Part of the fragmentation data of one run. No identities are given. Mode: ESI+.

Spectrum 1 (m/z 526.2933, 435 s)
strong (>30%): 526.2875
medium (5-30%): 524.2839 508.3466 508.2844 482.2211 481.2426 479.3785 403.3532 397.1660 392.2974 385.2871 381.2679 370.2165 346.8835 339.2863 339.2310 315.2380 268.1319 264.2070 249.1816 231.1676 224.0259 217.1283 215.9978 209.1935 139.0766 122.0748 93.0702

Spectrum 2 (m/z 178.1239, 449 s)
strong (>30%): 178.1253
medium (5-30%): 155.9711 149.0143 135.9440 119.0482
weak (<5%): 121.0652 83.0828

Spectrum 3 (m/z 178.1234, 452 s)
strong (>30%): 178.1247
medium (5-30%): 167.0111 130.9998 123.1139 122.0699 119.0485 91.0551 89.0538

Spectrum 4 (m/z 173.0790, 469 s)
strong (>30%): 173.0809
medium (5-30%): 155.9757 149.9941 149.9419

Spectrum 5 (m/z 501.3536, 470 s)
strong (>30%): 501.3554
medium (5-30%): 499.3350 479.1908 445.2640 444.2536 443.2590 443.2193 401.2442 379.2970 359.2675 328.2949 313.2776 86.0937
weak (<5%): 467.2546 456.2513 425.3411 352.1807 332.6532 275.0845 270.1295 260.1306 240.1705 228.9806 220.1042 207.1730 207.0174 165.8081 116.0694

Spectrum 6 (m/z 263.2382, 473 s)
strong (>30%): 263.2382 245.2293
medium (5-30%): 245.1980 244.1212 215.1282 179.1752 179.1423 177.1606 175.1451 164.0647 150.1361 137.0964 135.1205 119.0846 116.9425 109.0980 105.0719 95.0838 84.0821 81.0685
weak (<5%): 246.2335 189.1616 171.1010 160.0283 151.1473 106.0714 99.0775 85.1005

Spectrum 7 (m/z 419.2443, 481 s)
strong (>30%): 419.2382 401.2312 399.3301 383.2967 369.1972 263.1255 197.0817
medium (5-30%): 417.2908 402.3130 401.2995 359.2807 355.2201 349.1992 327.1436 251.1368 237.1203 231.0974 223.0892 220.1267 203.1816 198.0854 197.0480 182.0533 181.0870 173.0972 151.0747 123.0587 95.0867

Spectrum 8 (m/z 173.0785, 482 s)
strong (>30%): 173.0785
medium (5-30%): 151.9303 146.0502 130.1228 114.0794 110.9794 101.0692
weak (<5%): 149.9330

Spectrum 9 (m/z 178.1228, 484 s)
strong (>30%): 178.1259
medium (5-30%): 153.9795 131.0542 130.9921 119.0504 115.0555
weak (<5%): 149.0138

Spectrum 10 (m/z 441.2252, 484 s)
strong (>30%): 441.2261
weak (<5%): 439.3882 439.2980 438.3105 424.2704 407.7278 407.2146 382.3509 379.1727 355.0936 344.2603 315.8997 302.9074 294.1808 260.1114 245.1433 233.2167 233.1952 231.1701 221.1327 217.1222 197.1361 169.1135 149.1208 149.0911 118.0304 106.0655 84.0800

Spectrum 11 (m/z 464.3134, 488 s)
strong (>30%): 446.3033 445.3389 310.3166 292.3016 229.0448 223.1720 173.0197 155.0145
medium (5-30%): 461.8057 447.3200 427.3158 409.3159 405.2480 386.3794 372.2763 371.2413 335.2901 330.1248 327.6656 307.2704 277.2142 203.1127 189.1304 187.1615 165.0296 161.1319 119.0872 93.0685

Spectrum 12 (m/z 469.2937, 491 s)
strong (>30%): 469.2951 229.0486 155.0110
medium (5-30%): 467.4341 467.3933 467.2959 451.3240 421.7221 413.3554 396.2590 395.2569 373.2681 298.2857 272.1452 261.1924 258.1942 251.2041 230.0503 211.1180 173.0195 159.1177 156.0101 135.1194 98.9840 97.0998 95.0814
weak (<5%): 427.3496 332.2190

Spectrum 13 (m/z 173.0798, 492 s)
strong (>30%): 173.0794
medium (5-30%): 150.0124 148.9330 130.9034 130.0605 80.9906

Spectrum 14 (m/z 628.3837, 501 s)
strong (>30%): 628.3820 592.3607 544.3416 188.0946
medium (5-30%): 626.4556 625.8918 625.3143 611.3671 610.3655 593.3643 574.3578 545.3362 529.6138 527.1713 509.3799 391.1194 325.2361 280.2353 276.0615 220.0397 206.1034 170.0798 141.0739 140.0731 134.0639 122.0589 113.1215 109.1003

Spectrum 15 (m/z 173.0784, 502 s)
strong (>30%): 173.0802
medium (5-30%): 156.0688 150.0135 149.0074 137.9638 131.9296 130.0575
weak (<5%): 141.0004

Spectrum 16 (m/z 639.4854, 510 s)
strong (>30%): 639.4864 375.2427 357.2327 339.2215
medium (5-30%): 358.2352 340.2266 322.2157 321.2131
weak (<5%): 376.2462 345.2383 343.2172 341.2240

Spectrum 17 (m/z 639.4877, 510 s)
strong (>30%): 639.4871 375.2426 357.2323 339.2211
medium (5-30%): 358.2359 340.2268 321.2109
weak (<5%): 376.2445 359.2430 343.2208 341.2224 339.1647 322.2156

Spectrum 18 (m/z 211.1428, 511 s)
strong (>30%): 209.0837 203.0583 200.1400 195.1760 195.0677 188.1241 179.1183 174.0970 171.0316 130.9980
medium (5-30%): 208.0633 206.1276 197.0848 194.0996 189.0447 189.0065 160.0928 156.9983 127.0855 115.0731 105.0440 97.0575 81.0713

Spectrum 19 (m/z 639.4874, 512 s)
strong (>30%): 639.4861 357.2330 339.2221
medium (5-30%): 375.2417 358.2342 340.2263 321.2112
weak (<5%): 637.4198 637.3544 376.2459 359.2354 343.2138 341.2170 339.1440 322.2153

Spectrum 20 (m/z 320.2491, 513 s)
strong (>30%): 284.2691 283.2624 265.2540 85.0996
medium (5-30%): 305.2486 300.2839 267.1630 242.1520 241.2178 221.2173 213.1924 213.1100 196.1863 191.1723 185.1539 175.1149 171.1358 166.9780 157.1185 153.1278 143.1096 134.0404 129.0969 124.1210 121.1032 111.0802 99.1167 83.0838

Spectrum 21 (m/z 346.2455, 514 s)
strong (>30%): 344.3204 344.2584 335.2045 327.7798 326.3079 326.2619 326.1989 325.2159 317.1755 305.1604 303.1253 265.2184 240.2688 212.1087 188.1530 168.0880 93.0676
medium (5-30%): 344.2303 328.3198 273.2057 266.9622 261.2377 233.1683 192.9699 184.1594 106.0420 97.0937 83.0849

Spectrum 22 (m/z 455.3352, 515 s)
strong (>30%): 455.3355
medium (5-30%): 115.0379
weak (<5%): 453.3007 453.2685 434.3253 413.8590 411.2982 389.2314 371.2444 363.2867 358.2262 340.2428 299.2048 234.0899 203.1387 181.0528 176.0379 175.1089 175.0766 165.1664 160.0147 153.0726 138.0912 105.0421 97.0640 85.1031 85.0248 83.0812

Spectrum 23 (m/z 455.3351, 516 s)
strong (>30%): 455.3351
weak (<5%): 453.5254 453.2768 453.2364 452.3880 452.2875 437.9011 437.3358 421.3358 410.7474 397.3183 392.2832 383.2847 363.3184 348.2696 339.2179 333.3163 315.1871 281.1604 218.1050 193.1577 193.0095 175.1526 164.9979 149.0562 147.1160 119.0845 115.0364

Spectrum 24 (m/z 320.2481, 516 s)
strong (>30%): 283.2642 247.2550 139.1718
medium (5-30%): 318.6790 303.2983 299.1476 286.1802 284.2702 283.2253 266.2565 265.2571 265.1741 249.1844 249.1117 236.1418 223.2058 212.1657 206.1981 205.2073 205.1173 171.1381 168.1514 167.1376 153.1328 137.1302 135.1137 85.1019 85.0599

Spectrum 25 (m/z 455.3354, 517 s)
strong (>30%): 455.3371
medium (5-30%): 117.0686 115.0404
weak (<5%): 453.3689 453.2543 453.1630 452.3789 449.3675 437.3367 435.2911 404.2730 378.2966 358.3166 346.7088 339.2161 338.3053 333.1574 307.2634 303.6696 281.2298 273.1020 231.9193 205.0831 173.0987 154.0492 130.0675 121.1013 97.0632

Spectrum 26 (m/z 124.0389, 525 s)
strong (>30%): 124.0393
weak (<5%): 80.0502

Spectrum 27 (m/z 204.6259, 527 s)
strong (>30%): 193.1183 149.0114 131.0009
medium (5-30%): 202.1241 184.1126 167.0232 149.1370 135.1199 112.9906
weak (<5%): 203.1048 195.1163 193.0741 167.1423 165.1287 149.0980 132.0026 123.1134 121.1024 100.9853 98.9718 83.0844 81.0708 79.0519 74.9723

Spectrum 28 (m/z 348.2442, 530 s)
strong (>30%): 348.2437
medium (5-30%): 329.1985 311.2512 311.1896 293.1792 230.1376 177.0380 149.0167 131.0024 112.0286
weak (<5%): 330.2050 323.2545 319.6724 313.2151 312.1975 308.8000 308.1371 307.1386 307.0992 306.1331 256.2346 238.2225 237.2292 173.1365 130.0858 121.0352 119.0744 95.0826

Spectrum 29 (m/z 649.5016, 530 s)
strong (>30%): 321.2406
medium (5-30%): 351.2512 322.2721 322.2455
weak (<5%): 647.4594 647.3646 646.4167 355.2113 352.2644 352.2455 337.2128 323.2501 319.1568 311.1898 229.0560 155.0109

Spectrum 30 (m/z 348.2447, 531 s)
strong (>30%): 348.2415
medium (5-30%): 345.9409 329.2743 329.1936 312.1978 311.2612 311.1908 293.1841 270.9330 270.1224 263.1731 245.9217 237.2259 230.1369 223.0506 220.0721 199.1075 193.1151 187.0650 166.9850 149.0169 135.1141 131.0010 121.0370 95.0831 93.0517 83.0844 81.0642

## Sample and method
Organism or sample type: Mus musculus
MS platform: maXis
Preparation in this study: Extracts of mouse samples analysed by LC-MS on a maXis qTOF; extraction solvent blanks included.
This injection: genotype: Cd8a knockout; model: MUP-uPA
Dataset: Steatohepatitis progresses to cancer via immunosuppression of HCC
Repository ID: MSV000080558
